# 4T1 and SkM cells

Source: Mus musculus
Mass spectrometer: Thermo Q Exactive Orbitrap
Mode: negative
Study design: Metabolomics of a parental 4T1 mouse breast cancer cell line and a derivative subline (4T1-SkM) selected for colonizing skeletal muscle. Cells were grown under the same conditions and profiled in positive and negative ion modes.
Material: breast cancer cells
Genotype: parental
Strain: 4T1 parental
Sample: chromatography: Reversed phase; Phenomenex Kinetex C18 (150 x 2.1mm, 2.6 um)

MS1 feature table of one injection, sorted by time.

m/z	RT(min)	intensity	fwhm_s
110.898	2.48	3.1e3	7
102.018	2.48	3.1e3	8
166.017	2.48	2.9e3	3
115.002	2.48	2.7e3	4
383.258	2.48	2.4e3	3
239.202	2.48	1.6e4	2
248.582	2.48	1.2e4	3
164.034	2.48	5.1e3	5
90.026	2.48	4.5e3	8
389.520	2.48	2.9e3	13
159.941	2.48	2.5e3	10
392.284	2.49	3.5e4	59
469.284	2.49	2.4e4	26
612.386	2.49	8.1e3	35
598.371	2.49	7.2e3	22
452.329	2.49	6.7e3	6
100.932	2.49	5.1e3	5
417.304	2.49	3.8e3	21
378.276	2.49	3.3e3	5
581.358	2.49	3.3e3	15
103.002	2.49	3.3e3	39
282.208	2.49	3.2e3	3
873.706	2.49	2.8e3	5
613.329	2.49	2.0e3	5
313.238	2.49	2.0e3	4
403.325	2.50	5.0e4	63
361.279	2.50	2.7e4	35
329.289	2.50	2.3e4	54
441.262	2.50	1.3e4	34
393.312	2.50	7.3e3	10
590.339	2.50	5.2e3	26
657.335	2.50	4.4e3	20
143.990	2.50	3.8e3	19
156.004	2.50	2.9e3	4
482.304	2.50	2.4e3	7
248.080	2.51	4.5e4	4
133.051	2.51	2.5e4	3
90.008	2.51	1.6e4	2
485.069	2.51	1.6e4	2
241.072	2.51	1.2e4	2
299.259	2.51	9.7e3	2
246.122	2.51	6.6e3	6
447.236	2.51	5.1e3	23
247.120	2.51	3.8e3	4
332.175	2.51	3.4e3	9
407.283	2.51	3.2e3	9
249.078	2.51	2.9e3	5
136.963	2.51	2.9e3	9
680.550	2.51	2.3e3	3
107.035	2.52	3.5e4	3
92.024	2.52	2.8e4	3
91.029	2.52	1.6e4	3
311.296	2.52	1.5e4	4
425.292	2.52	1.0e4	2
439.306	2.52	9.4e3	2
125.899	2.52	8.6e3	11
95.552	2.52	4.2e3	42
180.972	2.52	4.1e3	28
586.531	2.52	3.8e3	21
299.044	2.52	2.4e3	7
72.008	2.52	2.4e3	6
138.940	2.52	2.4e3	8
108.995	2.52	6.7e4	9
135.970	2.52	4.2e4	27
145.051	2.52	3.0e4	3
212.979	2.52	2.8e4	75
118.931	2.52	2.7e4	9
119.034	2.52	2.2e4	30
132.056	2.52	1.9e4	5
120.055	2.52	1.7e4	3
121.051	2.52	1.3e4	6
158.081	2.52	9.3e3	22
481.302	2.52	7.9e3	10
84.950	2.52	6.0e3	29
185.154	2.52	4.2e3	4
79.956	2.52	3.4e3	3
100.960	2.52	3.4e3	11
100.003	2.52	3.3e3	8
181.036	2.52	3.1e3	5
136.990	2.52	2.7e3	7
148.906	2.52	2.7e3	9
781.519	2.52	2.6e3	6
401.224	2.52	2.5e3	4
217.854	2.52	2.5e3	5
187.072	2.52	2.5e3	4
134.864	2.53	3.5e4	3
223.798	2.53	3.2e4	15
119.946	2.53	1.1e4	7
337.311	2.53	6.1e3	4
549.290	2.53	5.0e3	31
187.006	2.53	4.8e3	9
180.989	2.53	4.8e3	10
230.986	2.53	4.2e3	7
209.004	2.53	3.7e3	12
513.361	2.53	2.7e3	4
173.117	2.53	2.4e3	6
663.487	2.54	3.9e3	24
856.606	2.54	1.8e3	4
883.535	2.56	1.8e4	7
857.520	2.56	1.5e4	6
